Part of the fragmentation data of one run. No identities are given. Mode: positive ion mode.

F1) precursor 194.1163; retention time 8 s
MZ	Abundance
135.0404	100.0
107.0466	40.4
58.0654	6.2
77.0378	5.8
135.0884	2.6
176.1008	2.0

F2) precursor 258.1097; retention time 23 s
MZ	Abundance
104.1052	100.0
124.9968	64.2
184.0685	34.8
86.0950	21.4
166.0581	15.6
60.0818	11.1
93.9416	10.9
98.9819	7.8
114.8912	5.1
71.0716	5.0
176.0618	4.9
241.1349	4.6
200.8555	4.0
176.0046	3.4
116.8890	3.2
64.9769	2.9
198.0732	2.9
240.0940	2.6
156.9285	2.5
82.9446	2.2
197.9520	2.2
198.1521	2.1

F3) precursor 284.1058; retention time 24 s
MZ	Abundance
112.8954	100.0
202.9682	46.2
120.9659	17.4
186.8269	7.5
136.9387	5.2
284.1035	4.8
186.9948	2.5

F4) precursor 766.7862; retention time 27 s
MZ	Abundance
766.7935	100.0
292.8757	60.0
570.8328	51.2
586.8094	47.6
488.8304	47.0
668.8112	44.3
472.8561	39.5
316.9200	35.0
308.8500	27.1
234.9169	19.8
332.8945	16.4
390.8531	12.8
136.9402	11.7
414.8965	11.3
514.8713	10.7
318.9175	9.9
218.9424	9.5
416.8971	8.4
610.8520	8.1
594.8781	7.8
512.8738	7.0
334.8931	7.0
112.8956	6.1
236.9165	5.6
602.7804	5.0
496.9021	4.8
504.8075	4.2
210.8707	4.0

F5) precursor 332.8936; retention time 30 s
MZ	Abundance
136.9397	100.0
234.9164	74.4
332.8935	12.4
176.8752	4.7

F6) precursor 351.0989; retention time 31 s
MZ	Abundance
351.0986	100.0
252.9177	7.1
112.8950	5.5
186.9956	3.8
268.8310	3.8
176.8764	3.7
268.9980	3.1
178.8711	2.8
334.2163	2.7
160.8985	1.5
333.2089	1.3
104.9907	1.2
269.1270	1.1
252.9354	1.1
253.0332	1.0
291.1473	0.9
269.0110	0.8
252.8586	0.8
315.1939	0.6
291.2039	0.6
291.0739	0.6
277.1186	0.6

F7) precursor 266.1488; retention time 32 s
MZ	Abundance
121.0286	100.0
266.1515	75.6
149.0585	61.1
149.0235	28.4
176.0861	20.1
248.1278	19.3
230.1187	17.5
150.0252	14.5
218.1301	12.9
203.1043	7.7
202.0883	7.6
80.0489	7.0
53.0423	6.4
147.0779	5.9
190.0993	5.4
164.0838	5.0
231.1676	4.5
219.1345	4.3
219.1407	4.3
189.1241	4.0
175.1109	3.9
93.0357	3.8
160.0780	3.7
65.0426	3.2
203.1136	2.8
159.0876	2.5
147.0702	2.4
143.1103	2.3

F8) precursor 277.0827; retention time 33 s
MZ	Abundance
277.0848	100.0
112.8965	20.7
157.0481	16.2
149.0218	12.9
183.1142	6.4
115.0425	5.1
259.1711	4.0
216.9530	3.7
203.0919	3.6
96.9320	3.1
201.1247	2.7
157.0144	2.4
136.9396	2.2
176.8718	1.7
165.0923	1.6
98.9738	1.6
146.0682	1.5
137.0572	1.5
121.0312	1.4
96.9405	1.2
159.1149	1.2
156.9348	0.8
111.0088	0.7

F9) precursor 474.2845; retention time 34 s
MZ	Abundance
474.2814	100.0
88.1130	67.5
414.2083	22.9
59.0638	7.1
376.9318	3.3
398.2516	2.7
392.9071	2.7
294.9317	2.3
176.8737	2.1
432.2142	2.1
416.2099	2.1
392.8943	1.8
88.0772	1.8
119.0850	1.5

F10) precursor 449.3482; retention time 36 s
MZ	Abundance
449.3476	100.0
74.0983	18.4
376.2585	10.4

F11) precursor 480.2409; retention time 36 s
MZ	Abundance
398.2406	100.0
480.2474	12.5
414.2123	2.9

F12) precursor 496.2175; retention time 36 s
MZ	Abundance
414.2142	100.0
398.2403	15.1
496.2161	10.6

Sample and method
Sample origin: Homo sapiens
This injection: treatment: oleic acid; strain: Huh7 Lok cell line; material: cells; time: 24 h; genotype: GCKR P446L variant overexpression; dose: 200 uM; method: QTOF positive mode; medium: delipidated serum DMEM
Project: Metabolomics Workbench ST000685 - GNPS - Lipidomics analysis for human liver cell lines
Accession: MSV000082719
